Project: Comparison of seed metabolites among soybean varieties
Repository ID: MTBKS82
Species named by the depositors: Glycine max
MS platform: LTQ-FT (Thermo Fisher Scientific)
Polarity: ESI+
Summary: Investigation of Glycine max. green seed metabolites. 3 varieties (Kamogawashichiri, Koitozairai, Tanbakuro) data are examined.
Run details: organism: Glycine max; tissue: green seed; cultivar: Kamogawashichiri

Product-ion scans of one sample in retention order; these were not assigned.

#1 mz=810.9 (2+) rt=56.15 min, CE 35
strong (>30%): 680.1 736.6
medium (5-30%): 666.0 666.8 681.1 722.3 723.1 727.7 737.6 788.2 789.3 793.3 1065.5 1164.6 1165.7 1221.8 1222.7
weak (<5%): 994.5 1066.6 1166.7

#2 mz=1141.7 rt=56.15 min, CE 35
strong (>30%): 1081.7 1082.7 1121.6
medium (5-30%): 1083.7 1084.7 1122.7 1123.8
weak (<5%): 1010.5

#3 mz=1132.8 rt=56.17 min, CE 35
strong (>30%): 1101.4

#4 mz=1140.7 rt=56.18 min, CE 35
strong (>30%): 1081.6 1082.7 1121.7
medium (5-30%): 1010.5 1083.8 1122.7 1123.8
weak (<5%): 1053.6 1084.7

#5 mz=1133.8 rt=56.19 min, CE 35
strong (>30%): 1101.5 1102.5

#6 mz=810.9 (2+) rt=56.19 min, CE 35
strong (>30%): 665.9 680.0 722.7 736.4 737.1 788.1 1164.6
medium (5-30%): 666.7 680.9 681.5 723.7 727.6 728.4 737.9 792.9 793.6 995.5 1065.4 1165.6 1166.8 1221.7 1359.0

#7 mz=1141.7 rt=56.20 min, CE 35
strong (>30%): 1081.7 1082.7 1121.7
medium (5-30%): 1083.7 1084.7 1122.7 1123.7
weak (<5%): 1010.6

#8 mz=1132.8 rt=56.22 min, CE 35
strong (>30%): 1101.5
weak (<5%): 665.3 1043.6 1102.5

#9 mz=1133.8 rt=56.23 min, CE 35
strong (>30%): 1101.5 1102.5

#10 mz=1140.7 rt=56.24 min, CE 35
strong (>30%): 1081.6 1082.6 1121.7
medium (5-30%): 1010.6 1083.6 1084.6 1122.7 1123.7

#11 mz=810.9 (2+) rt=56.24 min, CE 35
strong (>30%): 680.1 736.4 737.1 788.2 1164.6
medium (5-30%): 439.3 665.8 666.5 681.0 722.6 723.6 728.2 738.1 789.2 793.7 994.8 1065.6 1066.6 1165.7 1166.7 1221.6 1222.7

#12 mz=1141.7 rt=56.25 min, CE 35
strong (>30%): 1081.7 1082.7 1121.6
medium (5-30%): 1083.7 1084.7 1122.6 1123.7
weak (<5%): 1010.6

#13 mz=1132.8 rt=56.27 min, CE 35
strong (>30%): 1101.5
medium (5-30%): 1043.4

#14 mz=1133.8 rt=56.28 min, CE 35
strong (>30%): 1101.5 1102.5

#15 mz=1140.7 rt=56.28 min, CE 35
strong (>30%): 1081.6 1082.6 1121.7
medium (5-30%): 1083.7 1084.7 1122.7 1123.7
weak (<5%): 1010.7

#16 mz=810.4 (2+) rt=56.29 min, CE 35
strong (>30%): 666.2 680.2 736.4 737.1 1164.6
medium (5-30%): 308.3 657.3 681.1 722.4 723.1 727.8 728.5 738.0 788.1 789.0 793.2 994.6 1065.5 1066.6 1165.6 1221.6 1222.6

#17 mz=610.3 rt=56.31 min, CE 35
strong (>30%): 397.3 448.3
medium (5-30%): 195.1 236.2 365.3 366.3 368.1 396.5 398.3 436.1 449.3 577.3 578.3 592.4
weak (<5%): 437.3 450.3

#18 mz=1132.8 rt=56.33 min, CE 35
strong (>30%): 1101.5

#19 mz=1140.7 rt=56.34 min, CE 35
strong (>30%): 1081.7 1082.7 1121.6
medium (5-30%): 1083.7 1122.7 1123.9
weak (<5%): 1084.7

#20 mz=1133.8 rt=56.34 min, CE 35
strong (>30%): 1101.5 1102.5

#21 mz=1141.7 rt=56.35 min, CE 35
strong (>30%): 1081.7 1082.7 1121.7
medium (5-30%): 1010.6 1083.7 1084.6 1122.7 1123.7
weak (<5%): 1053.6

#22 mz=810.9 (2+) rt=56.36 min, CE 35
strong (>30%): 680.0 736.7
medium (5-30%): 666.1 680.9 722.7 723.5 737.6 788.2 793.2 794.1 1065.5 1164.6 1165.6 1221.6 1222.6
weak (<5%): 681.5 727.9 1066.6 1166.6

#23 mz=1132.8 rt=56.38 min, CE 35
strong (>30%): 1101.5

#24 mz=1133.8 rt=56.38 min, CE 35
strong (>30%): 1101.5 1102.5

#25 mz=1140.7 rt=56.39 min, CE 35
strong (>30%): 1081.6 1082.7 1121.6
medium (5-30%): 1083.7 1122.7 1123.7
weak (<5%): 1010.6 1084.7

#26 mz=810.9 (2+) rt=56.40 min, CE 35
strong (>30%): 680.1 736.6
medium (5-30%): 666.1 667.0 681.0 722.7 737.5 787.9 788.5 793.4 794.2 1065.5 1066.5 1164.5 1165.6 1166.6 1221.6 1222.6
weak (<5%): 456.1 616.4 994.6 995.4

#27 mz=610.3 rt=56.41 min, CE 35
strong (>30%): 397.3 448.3
medium (5-30%): 195.1 236.2 365.1 368.2 396.4 398.4 436.2 449.3 577.3 578.4
weak (<5%): 450.3

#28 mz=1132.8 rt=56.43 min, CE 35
strong (>30%): 1101.5
medium (5-30%): 1043.5

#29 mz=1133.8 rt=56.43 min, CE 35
strong (>30%): 1101.5 1102.5
weak (<5%): 1043.6

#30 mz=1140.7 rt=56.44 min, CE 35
strong (>30%): 1081.6 1082.7 1121.6
medium (5-30%): 1083.7 1122.7 1123.7
weak (<5%): 1010.5 1084.8

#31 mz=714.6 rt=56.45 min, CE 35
strong (>30%): 696.4
medium (5-30%): 534.4 697.5
weak (<5%): 573.5

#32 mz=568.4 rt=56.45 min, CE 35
strong (>30%): 338.3 476.3 541.4
medium (5-30%): 175.2 183.3 185.1 197.1 199.3 201.4 237.3 239.2 263.3 277.2 323.4 339.3 411.4 426.6 458.1 477.3 492.0 549.9 561.3

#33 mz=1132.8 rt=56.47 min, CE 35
strong (>30%): 1101.4
medium (5-30%): 1043.4

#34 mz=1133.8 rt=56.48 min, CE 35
strong (>30%): 1101.5 1102.5

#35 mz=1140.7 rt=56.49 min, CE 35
strong (>30%): 1081.6 1082.7 1121.7
medium (5-30%): 1010.5 1083.7 1122.7 1123.7
weak (<5%): 1084.7

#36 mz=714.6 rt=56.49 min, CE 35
strong (>30%): 696.4
medium (5-30%): 534.4
weak (<5%): 573.6

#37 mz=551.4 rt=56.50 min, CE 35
strong (>30%): 175.2 197.2 211.2 213.4 324.2 345.5 429.4 457.5 495.3 533.6
medium (5-30%): 187.3 201.2 209.1 227.4 251.2 283.3 297.3 349.3 375.5 397.2 453.3 471.6

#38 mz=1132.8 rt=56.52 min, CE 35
strong (>30%): 1101.5

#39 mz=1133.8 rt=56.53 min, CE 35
strong (>30%): 1101.4 1102.5

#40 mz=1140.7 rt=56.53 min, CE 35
strong (>30%): 1081.6 1082.7 1121.7
medium (5-30%): 1083.7 1084.7 1122.7 1123.8

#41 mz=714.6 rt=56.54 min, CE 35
strong (>30%): 696.4
medium (5-30%): 534.4

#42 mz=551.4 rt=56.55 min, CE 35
strong (>30%): 173.2 183.3 211.3 223.3 411.3 533.4
medium (5-30%): 171.1 175.3 187.2 209.3 279.4 289.1 291.3 324.3 333.1 345.4 349.2 361.5 429.5 459.3 495.2 534.5

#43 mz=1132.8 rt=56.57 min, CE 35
strong (>30%): 1101.4
weak (<5%): 1043.5

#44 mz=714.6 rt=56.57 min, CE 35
strong (>30%): 696.3
medium (5-30%): 534.4

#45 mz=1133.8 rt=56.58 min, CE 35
strong (>30%): 1101.5 1102.5
weak (<5%): 1043.5

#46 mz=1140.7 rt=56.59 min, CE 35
strong (>30%): 1081.7 1082.7 1121.7
medium (5-30%): 1083.7 1122.6
weak (<5%): 1123.7

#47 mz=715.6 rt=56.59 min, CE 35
strong (>30%): 696.4 697.4
medium (5-30%): 534.4
weak (<5%): 535.5 552.3 573.5

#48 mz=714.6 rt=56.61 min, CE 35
strong (>30%): 696.4
medium (5-30%): 534.6

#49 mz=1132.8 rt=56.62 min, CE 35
strong (>30%): 1101.5
medium (5-30%): 1043.6

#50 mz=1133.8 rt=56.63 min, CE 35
strong (>30%): 1101.5 1102.5
medium (5-30%): 1043.5

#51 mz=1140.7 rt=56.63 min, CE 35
strong (>30%): 1081.7 1082.7 1121.7
medium (5-30%): 1083.7 1084.7 1122.7 1123.7

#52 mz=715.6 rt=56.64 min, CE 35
strong (>30%): 696.4 697.4
medium (5-30%): 534.4 535.4 552.0 571.5 573.5 574.5 575.4

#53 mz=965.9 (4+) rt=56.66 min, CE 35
strong (>30%): 919.6 920.3 941.3 942.1 950.8 1154.3 1206.7 1207.4 1215.9 1216.7 1245.6 1255.2 1256.1
medium (5-30%): 934.1 938.1 951.4 1173.4 1193.6 1197.5 1201.3 1205.9 1249.8

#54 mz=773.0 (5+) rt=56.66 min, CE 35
strong (>30%): 942.0
medium (5-30%): 753.6 904.9 929.5 930.2 938.2 941.3
weak (<5%): 923.5 924.2

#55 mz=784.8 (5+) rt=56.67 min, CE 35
strong (>30%): 955.8 956.6
medium (5-30%): 765.1 919.1 938.0 943.8 944.4 948.7 952.6
weak (<5%): 905.2 945.4 951.3 951.9

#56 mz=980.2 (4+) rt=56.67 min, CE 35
strong (>30%): 930.0 934.1 956.1 1207.4 1215.9 1216.6 1217.3 1273.8 1274.6
medium (5-30%): 922.2 936.9 957.0 964.9 1154.0 1183.3 1201.5 1202.5 1210.0 1258.7 1268.1 1269.1 1275.6

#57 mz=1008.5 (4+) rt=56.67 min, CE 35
strong (>30%): 962.4 963.1 980.7 984.1 1215.8 1216.7 1311.8
medium (5-30%): 937.8 947.3 957.6 958.4 976.1 985.2 1154.0 1154.9 1206.8 1207.5 1210.1 1250.8 1253.8 1269.4 1312.5

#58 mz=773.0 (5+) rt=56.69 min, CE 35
strong (>30%): 941.9
medium (5-30%): 753.6 905.1 929.4 930.1 938.1

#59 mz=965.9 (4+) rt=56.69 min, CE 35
strong (>30%): 913.1 920.0 941.6 950.9 951.7 1207.1 1216.0 1216.9 1254.8 1255.8
medium (5-30%): 895.1 904.5 915.2 916.4 920.9 936.6 942.4 1154.9 1196.7 1201.6 1210.1 1211.1

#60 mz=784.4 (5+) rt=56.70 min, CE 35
strong (>30%): 955.7 956.4
medium (5-30%): 765.0 943.9 944.7 948.8 952.0 952.9
weak (<5%): 912.2 919.0

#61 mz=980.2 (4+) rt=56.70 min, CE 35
strong (>30%): 934.4 956.3 1206.5 1216.2 1217.2 1274.0 1275.0
medium (5-30%): 922.7 923.4 933.7 935.2 948.8 950.8 951.7 962.2 964.5 1154.1 1187.3 1200.9 1207.6 1211.7 1268.2

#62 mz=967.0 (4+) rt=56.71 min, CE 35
strong (>30%): 912.7 920.1 941.4 1206.2 1216.0 1216.9 1255.0 1255.7
medium (5-30%): 904.7 919.4 921.2 929.6 942.3 950.7 951.3 1154.5 1182.8 1183.8 1202.0 1207.0 1240.1 1245.7

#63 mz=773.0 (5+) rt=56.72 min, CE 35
strong (>30%): 941.6 942.3
medium (5-30%): 753.8 905.2 923.9 929.9 934.4 937.1 938.0
weak (<5%): 929.2
